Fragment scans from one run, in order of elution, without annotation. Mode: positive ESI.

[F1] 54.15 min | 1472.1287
(124.9990) 44
(184.0718) 999
(185.0754) 212
(186.0760) 116

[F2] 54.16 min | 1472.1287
(734.6139) 269
(735.5773) 691
(736.6174) 999
(737.5944) 793
(738.5839) 270
(748.6130) 35
(749.6259) 111
(750.6266) 176
(751.6729) 107
(752.6182) 60
(918.6130) 38
(919.7297) 78
(920.5896) 56
(921.7579) 37
(1413.0520) 81

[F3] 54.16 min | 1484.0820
(692.5650) 127
(713.4547) 31
(716.7532) 95
(718.4584) 999
(719.4375) 37
(730.5479) 30
(732.7068) 113
(734.6432) 84
(735.7052) 81
(736.7268) 85
(737.6858) 44
(747.6400) 63
(748.7266) 96
(749.8043) 90
(750.6770) 130
(764.6141) 71
(766.5635) 669
(767.6252) 70
(768.7337) 69
(780.6122) 50
(792.6163) 214
(918.7108) 52
(949.7213) 42
(1425.0359) 80

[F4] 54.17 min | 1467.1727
(731.6738) 337
(732.6506) 999
(733.6202) 604
(734.6910) 549
(735.6575) 770
(736.5751) 431
(746.6819) 90
(747.7935) 74
(749.7338) 210
(818.5900) 42
(839.9644) 72
(916.5316) 184
(917.7197) 288
(918.7603) 947
(919.7170) 825
(1407.7511) 302
(1408.3575) 74

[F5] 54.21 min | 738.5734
(124.9987) 35
(184.0718) 999
(185.0753) 455
(186.0760) 504
(187.0797) 114

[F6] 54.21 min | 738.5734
(184.0092) 999
(185.0018) 558
(186.0192) 613
(187.0263) 166
(188.1594) 33
(679.4669) 30

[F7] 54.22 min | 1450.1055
(716.6014) 999
(718.5475) 51
(730.6711) 143
(734.5846) 938
(748.6564) 88
(917.7480) 89
(1391.0940) 86

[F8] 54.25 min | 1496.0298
(731.6407) 517
(734.4808) 40
(735.5344) 282
(737.4858) 134
(763.7800) 268
(766.6683) 332
(776.4521) 57
(780.6964) 89
(890.6429) 130
(949.6691) 568
(1114.0381) 404
(1129.9163) 999

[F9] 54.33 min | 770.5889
(184.0399) 939
(184.9901) 240
(186.1346) 84
(386.2368) 90
(505.2840) 69
(629.6205) 162
(647.6157) 128
(727.5004) 999

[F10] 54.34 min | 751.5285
(184.0869) 42
(268.2399) 41
(364.2486) 534
(365.2149) 999
(366.2278) 914
(367.2397) 335
(385.2915) 140
(386.3005) 396
(387.2391) 329
(388.2526) 264
(389.3301) 33
(731.4670) 37
(733.5190) 429

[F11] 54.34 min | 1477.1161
(478.5249) 43
(734.5718) 806
(735.5449) 863
(736.2086) 59
(742.6401) 628
(743.6180) 999
(748.7620) 96
(749.7572) 91
(756.6255) 121
(757.6673) 188
(784.6451) 50
(917.8007) 98
(919.1299) 91
(922.7991) 32
(925.8273) 71
(926.7429) 51
(1418.2623) 124

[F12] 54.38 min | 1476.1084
(734.6595) 999
(742.6382) 809
(743.3845) 56
(748.6098) 231
(756.7006) 122
(827.8439) 51
(917.7236) 107
(1417.1177) 127

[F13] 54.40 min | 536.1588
(149.0438) 460
(167.0542) 168
(221.0827) 105
(223.0620) 86
(225.0410) 34
(239.0931) 57
(281.0491) 503
(299.0596) 999
(341.0152) 66
(344.9740) 230
(359.0256) 153
(415.0339) 401

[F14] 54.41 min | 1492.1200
(734.6857) 999
(748.7477) 168
(756.6529) 68
(757.6914) 134
(758.6702) 982
(772.7059) 142
(917.7817) 67
(1433.1119) 73

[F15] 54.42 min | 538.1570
(149.0439) 867
(150.0427) 97
(151.0405) 235
(167.0542) 298
(169.0506) 72
(184.0712) 50
(221.0826) 117
(222.0838) 51
(223.0628) 120
(225.0442) 76
(239.0934) 76
(281.0491) 458
(282.0499) 203
(283.0462) 522
(299.0597) 902
(300.0601) 369
(301.0571) 999
(328.9617) 52
(343.0141) 87
(344.9742) 173
(345.9738) 107
(346.9716) 425
(359.0260) 88
(360.0278) 40
(361.0243) 205
(415.0305) 53
(416.0352) 50
(417.0318) 511

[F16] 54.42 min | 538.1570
(280.9889) 79
(282.0050) 49
(283.0031) 112
(505.0858) 336
(521.0850) 999

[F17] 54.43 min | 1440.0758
(704.6349) 31
(705.6075) 42
(706.5256) 847
(720.5358) 151
(734.5568) 999
(735.5309) 72
(736.6143) 57
(748.6820) 151
(889.6509) 59
(917.6221) 74
(1381.0852) 66

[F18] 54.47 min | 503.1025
(149.0437) 999
(167.0542) 356
(221.0825) 197
(239.0930) 117
(264.2658) 34
(281.0489) 525
(299.0595) 913
(326.9633) 56
(341.0145) 85
(344.9738) 562
(359.0258) 266
(415.0341) 415

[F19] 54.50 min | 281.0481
(92.1093) 260
(119.1055) 169
(123.1215) 305
(137.0363) 323
(165.0526) 320
(188.9875) 422
(207.0186) 285
(211.1001) 704
(219.1141) 773
(222.2633) 162
(223.1867) 120
(239.2278) 477
(245.1735) 397
(249.2262) 123
(251.2219) 144
(263.2906) 999
(266.0598) 453
(267.0390) 103

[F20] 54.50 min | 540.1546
(149.0435) 559
(150.0424) 142
(151.0402) 431
(167.0540) 195
(169.0506) 141
(223.0787) 63
(225.0571) 104
(281.0485) 150
(282.0487) 152
(283.0455) 534
(284.0465) 225
(285.0439) 194
(299.0586) 292
(300.0593) 247
(301.0564) 999
(302.0573) 378
(303.0537) 438
(343.0138) 59
(345.0110) 53
(346.9707) 188
(347.9712) 76
(348.9689) 219
(361.0233) 161
(362.0230) 79
(363.0215) 109
(417.0317) 242
(418.0308) 209
(419.0293) 538

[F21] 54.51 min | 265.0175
(248.9858) 15
(249.9945) 7
(254.9603) 14
(265.0179) 999

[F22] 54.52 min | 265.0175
(110.8685) 113
(124.0488) 62
(139.0667) 73
(149.0407) 53
(153.1166) 329
(175.0571) 45
(191.1916) 215
(197.1573) 129
(205.2337) 317
(207.1596) 99
(221.0444) 67
(223.1039) 36
(224.0738) 59
(229.1430) 260
(234.2128) 371
(247.1723) 999

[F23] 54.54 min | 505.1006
(149.0436) 999
(150.0430) 154
(151.0408) 218
(167.0540) 328
(187.0606) 46
(187.0750) 52
(196.9603) 43
(221.0825) 73
(239.0927) 80
(248.8790) 56
(250.1913) 54
(265.0177) 60
(273.0579) 56
(281.0489) 216
(282.0483) 114
(283.0461) 258
(299.0600) 423
(300.0598) 171
(301.0564) 513
(343.0165) 82
(344.9719) 197
(345.9731) 145
(346.9702) 375
(361.0224) 152
(417.0313) 232
(442.1470) 49

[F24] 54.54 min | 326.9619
(98.9831) 12
(108.1000) 7
(174.0634) 9
(301.1710) 7
(311.9392) 29
(326.9622) 999

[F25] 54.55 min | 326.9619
(113.1142) 37
(153.1286) 72
(175.0703) 127
(184.1650) 58
(229.1114) 39
(239.0400) 30
(251.0013) 999
(251.8097) 69
(253.0884) 33
(265.2639) 32
(269.2050) 80
(271.2821) 104
(295.2776) 68
(308.2872) 163
(309.2473) 373
(310.3768) 145

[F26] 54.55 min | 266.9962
(98.0959) 999
(258.9167) 713

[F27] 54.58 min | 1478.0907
(734.5588) 457
(735.6210) 490
(736.5162) 60
(743.6909) 35
(744.6072) 959
(745.5945) 999
(748.5067) 143
(749.5449) 134
(758.6555) 96
(759.7245) 116
(917.6431) 80
(918.7676) 42
(928.8744) 59
(984.2424) 110
(1112.3162) 386
(1112.9340) 101
(1420.0658) 102

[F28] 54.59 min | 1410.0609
(308.1174) 171
(308.9610) 67
(676.3188) 43
(734.5872) 71
(858.6129) 999
(859.6558) 643
(860.4189) 50
(1172.0818) 48
(1391.9039) 62

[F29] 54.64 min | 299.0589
(181.1675) 152
(199.1037) 230
(209.9026) 154
(227.1115) 219
(240.1093) 251
(247.2176) 186
(255.2159) 70
(281.2968) 999
(282.3126) 63
(283.0661) 391

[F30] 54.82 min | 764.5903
(124.9988) 35
(184.0719) 999
(185.0755) 398
(186.0761) 436
(187.0796) 98

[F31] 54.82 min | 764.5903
(184.0421) 999
(185.0184) 546
(186.0219) 501
(187.0187) 138
(623.6228) 47

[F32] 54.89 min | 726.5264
(361.3133) 149
(362.2465) 345
(363.2216) 225
(364.1745) 744
(365.2017) 999
(366.2240) 487
(585.6144) 36
(708.5558) 394

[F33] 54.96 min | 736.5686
(124.9991) 30
(184.0719) 999
(185.0754) 250
(186.0761) 116

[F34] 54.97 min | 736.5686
(184.0132) 999
(185.0260) 306
(186.0254) 143

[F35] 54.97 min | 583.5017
(133.0115) 38
(135.1442) 53
(160.9410) 31
(173.2158) 43
(185.2083) 50
(201.2515) 68
(203.1290) 88
(261.2651) 38
(267.2264) 38
(269.2353) 205
(277.3294) 113
(279.2746) 999
(280.3143) 44
(285.2493) 145
(287.2348) 50
(297.3134) 56
(313.2299) 44
(463.3919) 31
(481.5299) 35
(491.5431) 155
(509.5775) 79
(525.5249) 31
(535.6415) 41
(547.5396) 55
(565.6092) 245

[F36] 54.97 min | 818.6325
(184.0002) 208
(677.5741) 699
(758.6660) 35
(759.6622) 59
(760.6130) 999
(800.5497) 49

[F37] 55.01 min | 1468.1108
(734.5558) 945
(735.5692) 999
(748.6056) 108
(749.5757) 170
(761.7582) 31
(917.6096) 52
(918.6820) 74
(1410.1155) 64

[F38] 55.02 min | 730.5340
(183.9615) 608
(266.2982) 99
(293.2309) 65
(311.2310) 46
(385.3328) 999
(387.3344) 49
(589.6180) 348
(695.8790) 48
(713.4543) 362

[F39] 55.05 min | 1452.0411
(692.5044) 999
(706.6566) 150
(727.5117) 40
(734.5354) 119
(760.6587) 642
(761.7085) 145
(763.0105) 48
(774.4120) 256
(943.6171) 197
(1393.2913) 46

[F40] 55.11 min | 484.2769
(95.8803) 40
(155.0087) 61
(175.1464) 44
(269.2211) 58
(274.2647) 34
(287.2350) 132
(311.2479) 45
(330.2758) 121
(404.0833) 35
(472.2382) 41
(484.2780) 999

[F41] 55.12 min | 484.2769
(269.1574) 180
(287.2117) 268
(330.3536) 73
(441.2226) 999
(466.2823) 52

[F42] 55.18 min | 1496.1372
(734.5686) 639
(735.5551) 913
(736.5674) 524
(748.6974) 92
(749.6978) 160
(750.6226) 67
(760.5879) 528
(761.6067) 999
(762.5795) 556
(774.5726) 81
(775.6471) 168
(776.7267) 98
(917.7300) 51
(918.7965) 56
(919.7485) 42
(944.6995) 68
(945.6781) 46
(1437.1353) 108

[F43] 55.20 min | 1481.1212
(505.3752) 45
(714.5565) 32
(719.6404) 303
(720.6997) 801
(721.5863) 541
(722.5226) 78
(734.5024) 345
(735.6119) 146
(745.6809) 126
(746.6798) 137
(747.7731) 111
(749.6871) 39
(760.6440) 718
(761.6176) 999
(762.7081) 103
(763.7064) 65
(775.6925) 86
(844.2375) 48
(879.8597) 32
(903.7240) 34
(904.6881) 125
(917.8696) 32
(944.7096) 68
(1421.9404) 96

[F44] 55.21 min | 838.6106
(184.0016) 999
(184.9807) 341
(186.0218) 156
(261.9907) 75
(653.5893) 80
(820.7032) 35

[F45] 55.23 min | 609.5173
(134.9816) 51
(149.1218) 34
(201.1702) 34
(213.1472) 56
(219.0807) 32
(220.9964) 34
(225.2186) 31
(261.2577) 32
(277.2928) 80
(279.1993) 999
(285.1653) 31
(305.2982) 48
(311.2223) 73
(355.0936) 150
(535.4691) 34
(591.5449) 215

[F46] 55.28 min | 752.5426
(362.3205) 47
(363.2574) 33
(364.2338) 759
(365.2432) 999
(366.2366) 517
(387.2674) 226
(388.2548) 494
(389.2826) 395
(390.2468) 172
(391.2538) 241
(392.2441) 123
(611.5325) 37
(734.5457) 442

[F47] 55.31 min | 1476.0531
(713.7421) 80
(716.6508) 132
(725.6112) 320
(750.5215) 53
(760.6072) 999
(774.8395) 288
(943.5775) 344
(948.5226) 171
(973.9164) 266

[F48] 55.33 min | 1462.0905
(308.2154) 56
(758.5203) 100
(761.6266) 69
(884.5762) 822
(885.5500) 999
(886.3335) 42
(951.5278) 32
(1279.5507) 45
(1444.2200) 37

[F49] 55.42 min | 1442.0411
(469.4759) 62
(551.4785) 60
(648.2933) 74
(680.5024) 90
(682.5114) 77
(694.7086) 47
(696.7500) 47
(706.5087) 315
(707.6031) 560
(708.5995) 694
(720.6354) 105
(721.6708) 168
(734.5723) 406
(735.6527) 999
(736.6589) 741
(748.6191) 118
(749.7535) 50
(750.6921) 332
(760.7517) 82
(761.6866) 93
(762.7066) 50
(819.8864) 105
(889.8505) 84
(890.5940) 69
(918.4664) 137
(1295.9584) 55
(1383.1854) 250
(1424.3489) 54

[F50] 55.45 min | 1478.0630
(716.5677) 75
(718.6019) 999
(728.7164) 80
(732.6803) 132
(734.5387) 52
(744.6604) 243
(745.3748) 96
(758.5743) 71
(760.7113) 421
(762.0281) 45
(774.8969) 182
(803.8204) 151
(943.7262) 152
(1419.0718) 148

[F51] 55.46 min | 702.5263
(337.2476) 188
(338.2689) 276
(339.2531) 213
(364.2609) 650
(365.2493) 999
(366.2487) 615
(561.5510) 176
(684.5495) 334

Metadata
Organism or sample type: Mus musculus
Strain: C57BL/6J
Method: LC-MS/MS lipidomics, HSS T3 column, Velos Orbitrap, positive mode
Material: lung
Project: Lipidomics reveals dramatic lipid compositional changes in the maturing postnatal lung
